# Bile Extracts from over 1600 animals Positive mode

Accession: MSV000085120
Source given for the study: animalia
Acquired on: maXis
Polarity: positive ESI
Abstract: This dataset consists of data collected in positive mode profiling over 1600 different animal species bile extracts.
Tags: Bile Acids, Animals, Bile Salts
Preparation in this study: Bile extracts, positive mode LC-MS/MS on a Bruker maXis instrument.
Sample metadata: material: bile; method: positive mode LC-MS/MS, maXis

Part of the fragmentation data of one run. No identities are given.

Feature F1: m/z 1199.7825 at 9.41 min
vs, 50-100%: 1199.7783
m, 5-20%: 1197.7694
w, 0-5%: 132.0908,563.2343,565.1390,729.2966,731.2875,788.5043,1062.2522,1194.7590,1197.7037

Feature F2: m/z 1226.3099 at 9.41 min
vs, 50-100%: 1226.3068
m, 5-20%: 355.0670,371.0952,372.1043
w, 0-5%: 223.0713,299.0552,356.0682,357.0607,359.0275,373.0840,429.0882,430.0947,431.0895,445.1156

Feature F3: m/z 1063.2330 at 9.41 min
vs, 50-100%: 1061.2332,1063.2352
m, 5-20%: 299.0638,355.0754,356.0703,360.0257,361.0055,371.0898,372.1020
w, 0-5%: 223.0597,225.0458,357.0785,359.0226,373.0947

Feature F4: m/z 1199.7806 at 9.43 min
vs, 50-100%: 1199.7761
w, 0-5%: 731.3959,1061.2479,1062.2657,1063.2413,1197.6991,1197.7872

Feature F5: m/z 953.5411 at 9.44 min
vs, 50-100%: 563.2342
s, 20-50%: 564.2263,619.2897,620.2986,675.3572,676.3585,731.4140
m, 5-20%: 149.0607,163.1116,205.1240,415.1648,416.1710,675.2814,732.4161

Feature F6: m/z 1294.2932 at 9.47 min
vs, 50-100%: 541.1220
s, 20-50%: 467.0979,542.1253,543.1256,615.1360,729.1594,1225.3129,1226.3014,1227.3160,1228.3197
m, 5-20%: 359.0435,468.1003,730.1493,731.1459

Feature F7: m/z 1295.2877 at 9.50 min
vs, 50-100%: 541.1169,542.1245
s, 20-50%: 467.1045,543.1172,615.1396,616.1417,729.1458,730.1548,1225.3140,1226.3040,1227.3112,1228.3041,1229.3049
m, 5-20%: 359.0571

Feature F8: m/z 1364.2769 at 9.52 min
vs, 50-100%: 1225.3048,1226.3009,1227.3059,1228.2982
s, 20-50%: 1229.3000,1230.2981
m, 5-20%: 541.1202,542.0922,543.1154,689.1613,1225.1589,1226.0865,1226.1735,1231.3107

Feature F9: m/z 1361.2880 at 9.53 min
vs, 50-100%: 1225.3027,1226.3131,1227.2954,1228.3063
s, 20-50%: 1229.2997
m, 5-20%: 541.1249,542.1193,543.0981,615.1371,1225.0992,1226.1140,1229.2108,1230.3110,1248.2816

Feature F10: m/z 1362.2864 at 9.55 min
vs, 50-100%: 1225.3107,1226.3058,1227.3171,1228.3026
s, 20-50%: 1227.1836,1229.2617,1229.3246
m, 5-20%: 541.1136,729.1422,1225.1492,1226.0394,1229.1490,1230.2933,1231.3401

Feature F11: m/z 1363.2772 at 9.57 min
vs, 50-100%: 1225.3093,1226.3005,1227.3059,1228.3054
s, 20-50%: 1229.3046,1230.3075
m, 5-20%: 359.0626,541.1144,542.1199,615.1327,1225.0791,1229.1444,1230.2073,1231.3071

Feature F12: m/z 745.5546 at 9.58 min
vs, 50-100%: 745.5593
m, 5-20%: 167.0533,239.0882,301.0395,360.0250,395.2432,413.2706,677.5063
w, 0-5%: 239.0606
